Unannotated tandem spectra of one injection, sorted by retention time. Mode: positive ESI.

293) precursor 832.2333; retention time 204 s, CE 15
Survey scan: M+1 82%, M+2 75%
# major (>25%)
221.0833, 266.9989, 281.0506, 282.0511, 341.0167, 355.0686, 356.0677, 832.2348
# minor (<25%)
147.0666, 207.0322, 222.0835, 283.0450, 299.0623, 326.9643, 342.0168, 357.0655, 400.9826, 415.0341, 416.0385, 429.0878, 430.0884, 503.1008

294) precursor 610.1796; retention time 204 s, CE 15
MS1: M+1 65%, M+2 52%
# major (>25%)
221.0837, 266.9987, 281.0512, 355.0677, 400.9830
# minor (<25%)
147.0662, 149.0460, 207.0311, 222.0831, 265.0196, 267.9922, 267.9999, 268.9780, 268.9958, 282.0476, 283.0508, 326.9646, 341.0206, 356.0589, 356.0650, 356.0736, 357.0605, 357.0688, 357.0800, 371.0961, 401.9829, 402.9815, 415.0259, 490.0520, 610.1779

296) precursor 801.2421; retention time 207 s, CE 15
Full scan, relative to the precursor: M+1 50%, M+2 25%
# major (>25%)
102.8510, 141.8229, 144.1585, 148.9274, 182.1702, 216.8123, 218.7523, 231.2555, 311.1767, 311.3788, 346.7393, 385.3439, 417.4906, 478.9477, 480.6680, 517.3458, 542.3062, 549.5904, 588.8759, 590.1215, 628.2914, 637.7498, 648.2145, 649.2468, 682.7831, 713.6840, 729.6097, 754.3473, 755.6879, 760.2293, 771.3249, 771.8507, 787.9997, 791.6849, 796.7260, 799.4806

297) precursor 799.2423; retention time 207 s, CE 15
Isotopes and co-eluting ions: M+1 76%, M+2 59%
# major (>25%)
109.1358, 135.9789, 136.1165, 176.1327, 199.2003, 439.8690, 512.9860, 563.4606, 591.5413, 621.7586, 626.3610, 650.1987, 654.3085, 702.5257, 715.3387, 721.2712, 763.1429, 774.6523
# minor (<25%)
116.9973, 176.8772, 216.1194, 221.1899, 313.1629, 324.9757, 328.0760, 338.3008, 341.3038, 347.0634, 527.2958, 597.7042, 601.5153, 699.6362, 723.0999, 754.9838, 769.5637, 784.8126

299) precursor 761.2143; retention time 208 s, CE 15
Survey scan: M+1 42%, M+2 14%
# major (>25%)
281.0504, 282.0524, 283.0487, 343.0142, 505.1019
# minor (<25%)
147.0667, 149.0456, 207.0313, 208.0319, 221.0850, 222.0792, 222.0840, 223.0799, 223.0851, 267.9993, 284.0472, 285.0449, 299.0581, 327.9638, 328.9641, 329.9585, 341.0164, 342.0155, 352.2126, 356.0673, 357.0675, 415.0307, 417.0329, 429.0899, 430.0836, 431.0899, 433.0776, 506.1063, 507.0970, 761.2037, 761.2177

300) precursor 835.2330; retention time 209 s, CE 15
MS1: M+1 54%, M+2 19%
# major (>25%)
147.0647, 207.0320, 221.0830, 223.0806, 266.9985, 281.0490, 282.0508, 283.0475, 284.0482, 341.0150, 343.0150, 355.0681, 356.0704, 357.0645, 835.2356
# minor (<25%)
208.0306, 209.0299, 222.0805, 223.0851, 267.9984, 268.9908, 326.9583, 327.9675, 342.0134, 357.0767, 358.0633, 359.0621, 401.9826, 417.0267, 418.0246, 431.0790, 505.0952, 537.4786, 770.2312, 795.8846, 835.2209

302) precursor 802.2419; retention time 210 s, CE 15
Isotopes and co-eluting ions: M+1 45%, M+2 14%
# major (>25%)
108.9578, 149.0416, 160.0215, 198.9000, 246.0875, 304.8157, 354.8054, 411.3705, 451.4744, 464.2191, 468.7947, 472.5086, 473.0485, 485.8877, 488.3706, 489.8540, 505.0135, 505.9980, 514.2787, 535.5463, 539.7680, 542.4249, 556.0479, 570.3473, 576.0813, 597.7745, 638.8088, 649.7152, 661.6609, 694.8085, 722.5098, 723.5673, 751.1891, 756.6655, 795.5324, 796.6103

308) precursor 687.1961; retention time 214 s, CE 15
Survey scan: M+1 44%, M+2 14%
# major (>25%)
221.0837, 223.0824, 268.9973, 341.0153, 342.0131, 342.0194, 343.0159, 355.0693, 356.0683, 431.0831, 687.1936
# minor (<25%)
149.0447, 149.0654, 150.0486, 155.9529, 190.9994, 207.0320, 208.0286, 209.0268, 266.9967, 268.9893, 281.0504, 282.0511, 283.0480, 325.9855, 344.0198, 357.0628, 357.0721, 358.0640, 403.9812, 429.0837, 430.0858, 432.0860, 533.2620, 567.6931, 598.0344

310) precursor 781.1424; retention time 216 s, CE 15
# major (>25%)
781.1482
# minor (<25%)
124.0235, 155.0701, 163.1132, 165.1659, 215.1296, 226.0465, 227.1810, 227.2030, 239.1914, 255.1573, 285.0493, 311.2898, 320.7148, 372.3444, 374.6590, 406.2006, 429.0859, 438.2020, 465.6828, 495.4399, 507.4466, 509.4460, 509.4572, 514.1832, 517.9250, 523.4771, 535.4776, 537.4871, 542.9027, 551.5054, 592.8052, 597.4730, 622.1767, 655.2373, 745.0604

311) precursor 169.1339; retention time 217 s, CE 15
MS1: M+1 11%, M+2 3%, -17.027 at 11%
# major (>25%)
130.0656, 143.0726, 150.0358, 169.1330

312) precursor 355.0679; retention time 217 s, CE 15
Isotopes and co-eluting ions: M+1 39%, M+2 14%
# major (>25%)
143.0751, 186.0615, 186.9924, 212.1978, 222.9355, 236.1639, 247.1669, 250.9707, 251.9689, 266.9985, 267.9951, 269.1086, 296.2908, 310.9636, 313.1977, 313.2927, 324.9847, 326.9610, 326.9706, 326.9999, 330.2766, 339.1822, 340.1943, 341.0166
# minor (<25%)
193.1255, 206.9964, 216.0494, 242.1552, 310.2761, 310.3072, 312.1831, 324.0977, 326.1652, 327.2583, 337.1475, 344.0041

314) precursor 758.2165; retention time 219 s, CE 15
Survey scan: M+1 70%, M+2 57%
# major (>25%)
221.0840, 281.0506, 341.0158
# minor (<25%)
147.0639, 147.0681, 148.0648, 207.0313, 208.0326, 266.9988, 282.0507, 283.0444, 283.0514, 324.9880, 326.9644, 342.0172, 343.0127, 355.0677, 415.0339, 416.0347, 417.0331, 429.0863, 430.0880, 431.0835, 503.1044, 504.1048, 505.1022, 758.2141, 758.2271

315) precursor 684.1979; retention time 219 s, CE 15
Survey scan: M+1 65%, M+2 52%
# major (>25%)
207.0322, 221.0835, 266.9977, 341.0164, 342.0156, 355.0689, 429.0872, 430.0869
# minor (<25%)
147.0658, 149.0460, 208.0325, 222.0824, 222.0887, 223.0618, 223.0802, 225.0418, 267.9976, 281.0501, 282.0504, 324.9885, 325.9822, 343.0124, 356.0674, 357.0685, 359.0275, 400.9830, 401.9781, 431.0840, 684.1953

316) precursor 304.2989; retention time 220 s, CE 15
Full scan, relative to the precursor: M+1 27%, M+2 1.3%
# major (>25%)
212.2363, 304.2977
# minor (<25%)
133.0991, 145.9892, 155.1220, 165.0686, 179.1237, 186.0591, 189.1145, 196.0553, 196.0852, 206.1191, 206.9944, 210.9965, 212.2269, 212.2425, 213.2415, 216.1001, 217.1985, 229.1359, 234.1821, 244.1696, 248.9847, 249.8820, 253.9531, 255.1245, 258.1854, 259.1810, 260.1673, 261.1906, 262.1798, 265.0158, 265.0222, 266.0176, 290.1784, 291.2403

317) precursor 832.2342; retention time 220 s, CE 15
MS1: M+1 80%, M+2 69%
# major (>25%)
221.0844, 266.9976, 281.0502, 355.0686, 356.0684
# minor (<25%)
147.0659, 207.0320, 222.0842, 267.9983, 282.0508, 326.9640, 341.0174, 343.0155, 357.0664, 400.9828, 401.9854, 415.0323, 416.0350, 429.0888, 430.0881, 832.2252, 832.2388

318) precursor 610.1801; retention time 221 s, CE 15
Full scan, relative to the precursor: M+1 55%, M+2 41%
# major (>25%)
221.0833, 266.9978, 281.0503, 355.0683
# minor (<25%)
147.0658, 149.0441, 222.0809, 223.0837, 265.0190, 268.0001, 268.9794, 268.9946, 282.0509, 283.0490, 356.0636, 356.0706, 357.0652, 384.9537, 400.9826, 401.9806, 415.0347, 416.0354, 610.1801

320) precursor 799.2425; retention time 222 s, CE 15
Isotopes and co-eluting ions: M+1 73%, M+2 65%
# major (>25%)
342.1316, 525.9067, 685.0690, 691.6045, 723.0739
# minor (<25%)
142.8653, 149.9062, 278.2485, 324.0852, 355.0666, 379.9130, 405.8094, 447.2641, 458.9235, 462.5482, 485.6878, 489.5873, 507.6674, 537.7355, 551.4219, 570.3867, 605.4201, 606.9444, 608.6385, 627.9984, 639.6790, 643.7991, 699.9976, 714.5774, 723.5731, 732.7123, 743.6703, 749.6794, 751.2252, 781.9235, 793.7263

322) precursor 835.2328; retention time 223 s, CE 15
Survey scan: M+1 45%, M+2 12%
# major (>25%)
221.0835, 266.9980, 281.0512, 282.0498, 283.0473, 341.0176, 343.0133, 355.0674, 356.0685, 357.0661, 505.1074
# minor (<25%)
147.0657, 207.0283, 207.0338, 222.0832, 223.0803, 223.0851, 268.0014, 269.9974, 281.0458, 283.0564, 326.9633, 327.9673, 328.9601, 342.0153, 344.0175, 358.0595, 358.0736, 417.0307, 431.0867, 432.0857, 434.0904, 504.1067, 642.9080, 718.8980, 835.2250

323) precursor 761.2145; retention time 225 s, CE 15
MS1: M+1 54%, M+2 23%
# major (>25%)
221.0834, 281.0510, 282.0499, 283.0446, 283.0515, 341.0176, 342.0170, 343.0142, 417.0351, 419.2433, 505.1043, 761.2113
# minor (<25%)
147.0653, 149.0465, 149.0606, 184.0722, 207.0315, 207.0368, 209.0288, 222.0840, 223.0795, 225.0422, 267.0148, 268.9950, 299.0603, 326.9644, 327.9651, 328.9628, 355.0683, 356.0692, 358.0615, 419.6822, 429.0855, 430.0809, 431.0805, 431.0929

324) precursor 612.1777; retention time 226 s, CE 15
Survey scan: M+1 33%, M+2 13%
# major (>25%)
221.0812, 222.0834, 266.9971, 267.9974, 268.9942, 281.0499, 282.0521, 283.0470, 355.0658, 356.0680, 357.0677, 401.9841
# minor (<25%)
147.0649, 148.0660, 149.0430, 207.0282, 221.0894, 223.0793, 227.2041, 282.0460, 283.0553, 284.0558, 297.0835, 311.0807, 327.9643, 358.0684, 359.0679, 386.9457, 400.9831, 401.9677, 402.9767, 418.9901, 435.1915, 461.9049, 499.2360, 612.1796

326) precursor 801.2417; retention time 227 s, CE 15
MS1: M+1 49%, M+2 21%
# major (>25%)
243.7545, 278.9925, 351.7407, 466.1130, 509.0746
# minor (<25%)
128.8346, 203.8171, 240.9542, 289.2817, 290.0638, 340.0309, 368.7492, 375.7868, 396.9561, 423.7033, 424.0420, 435.2028, 495.8249, 516.7015, 527.2331, 537.0897, 540.7022, 547.4937, 564.2100, 585.6533, 595.6781, 600.1934, 614.9330, 664.6249, 677.7115, 682.1174, 705.4670, 723.0861, 738.8516, 764.2416, 780.8984

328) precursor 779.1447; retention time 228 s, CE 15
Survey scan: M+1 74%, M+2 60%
# major (>25%)
779.1385, 779.1506
# minor (<25%)
112.8984, 172.1392, 173.1354, 176.8765, 177.1073, 209.0990, 227.2012, 240.1738, 245.0563, 252.2644, 262.8618, 272.8039, 274.3088, 278.1973, 388.3744, 431.9397, 521.4658, 553.0844, 556.8570, 561.0706, 596.0772, 623.2859, 625.5027, 629.3055, 636.4207, 694.4363, 715.8901, 721.4578, 725.7648, 734.8102, 747.3756, 754.1478, 777.4537, 777.6404

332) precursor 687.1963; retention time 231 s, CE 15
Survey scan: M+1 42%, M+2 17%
# major (>25%)
147.0649, 149.0629, 207.0305, 209.0283, 221.0844, 222.0828, 223.0833, 266.9977, 341.0154, 342.0157, 343.0085, 343.0146, 344.0129, 357.0657, 402.9800, 403.9791, 405.0104, 429.0829, 431.0849, 432.0811
# minor (<25%)
191.8017, 208.0350, 268.9943, 281.0487, 288.1198, 324.9831, 330.1906, 345.0152, 356.0692, 358.0625, 393.2162, 430.0916, 431.0745, 433.0886, 476.9959, 633.7977

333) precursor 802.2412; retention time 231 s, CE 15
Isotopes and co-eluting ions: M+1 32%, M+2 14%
# major (>25%)
103.1164, 130.1172, 164.1704, 174.1788, 174.2244, 184.0712, 226.1451, 259.9203, 321.1845, 362.9673, 397.1807, 458.7691, 478.7032, 517.1816, 548.4222, 559.4783, 569.2548, 576.9094, 577.0213, 580.7546, 587.7969, 593.6935, 604.1498, 647.6926, 658.4646, 661.4856, 676.0718, 684.0339, 703.2971, 713.7537, 722.4917, 739.9308, 744.2272, 748.4518, 784.6124, 787.6312

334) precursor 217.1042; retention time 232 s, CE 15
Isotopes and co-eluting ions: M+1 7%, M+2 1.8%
# major (>25%)
147.0819
# minor (<25%)
147.1318, 149.0553, 189.0223, 191.0373

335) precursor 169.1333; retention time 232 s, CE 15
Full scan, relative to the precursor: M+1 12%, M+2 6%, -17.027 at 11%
# major (>25%)
109.0757, 117.9595, 122.0581, 129.1167, 131.0870, 144.0851, 150.0370, 169.1336
# minor (<25%)
124.1575

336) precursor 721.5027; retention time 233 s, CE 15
# major (>25%)
112.0778, 112.8967, 121.9702, 134.9358, 160.9033, 170.1196, 210.1496, 230.9568, 233.2197, 240.9292, 283.2630, 326.8812, 346.2311, 364.9800, 397.8380, 437.4029, 440.8482, 442.0959, 456.9842, 461.6568, 518.2256, 532.7572, 570.6602, 613.9709, 637.3768, 646.4081, 651.9012, 651.9611, 652.7031, 658.3572, 661.5089, 677.4649, 694.5920, 695.4261, 704.5724, 716.3718

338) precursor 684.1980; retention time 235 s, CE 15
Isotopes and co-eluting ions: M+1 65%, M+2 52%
# major (>25%)
207.0322, 221.0834, 266.9987, 281.0500, 341.0163, 342.0163, 355.0673, 429.0856, 684.1963
# minor (<25%)
147.0652, 149.0449, 208.0320, 222.0842, 223.0803, 225.0417, 265.0202, 267.9988, 268.9946, 283.0481, 324.9846, 325.9868, 343.0172, 356.0673, 356.0729, 357.0628, 359.0296, 400.9800, 401.9828, 410.9554, 430.0854, 431.0835, 432.0878, 475.0018

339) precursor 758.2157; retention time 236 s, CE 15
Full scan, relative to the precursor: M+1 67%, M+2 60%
# major (>25%)
221.0831, 281.0499, 341.0149
# minor (<25%)
147.0652, 149.0444, 207.0320, 208.0322, 222.0858, 266.9979, 282.0497, 282.0562, 283.0462, 324.9846, 326.9651, 327.9661, 341.0214, 342.0124, 342.0196, 343.0121, 355.0683, 357.0673, 415.0346, 417.0327, 429.0872, 430.0851, 503.1048, 504.1045, 505.1017, 758.2144

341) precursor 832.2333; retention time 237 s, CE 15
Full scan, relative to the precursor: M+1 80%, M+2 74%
# major (>25%)
221.0838, 281.0491, 355.0681, 356.0680
# minor (<25%)
147.0658, 207.0325, 222.0866, 266.9975, 267.9969, 282.0507, 283.0482, 326.9657, 341.0152, 343.0164, 357.0656, 400.9828, 415.0340, 416.0435, 417.0293, 429.0824, 504.1090, 832.2342

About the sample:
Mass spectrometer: Waters SYNAPT G2-S
